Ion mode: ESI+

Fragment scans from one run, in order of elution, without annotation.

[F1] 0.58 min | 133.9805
92.048  100
133.980  84
124.976  42
118.050  17

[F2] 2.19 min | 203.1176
203.118  100
119.059  33
142.986  8
172.967  7
200.950  5

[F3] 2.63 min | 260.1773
243.146  100
142.983  59
133.978  35
172.967  27
215.152  21
252.951  19
244.147  16
234.945  15
131.057  11
235.949  9
115.967  8
254.950  7

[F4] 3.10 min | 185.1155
142.985  100
133.980  44
124.975  17
172.968  13
97.959  10
115.968  10
143.984  9
106.963  8
134.977  6
163.961  5
174.978  5
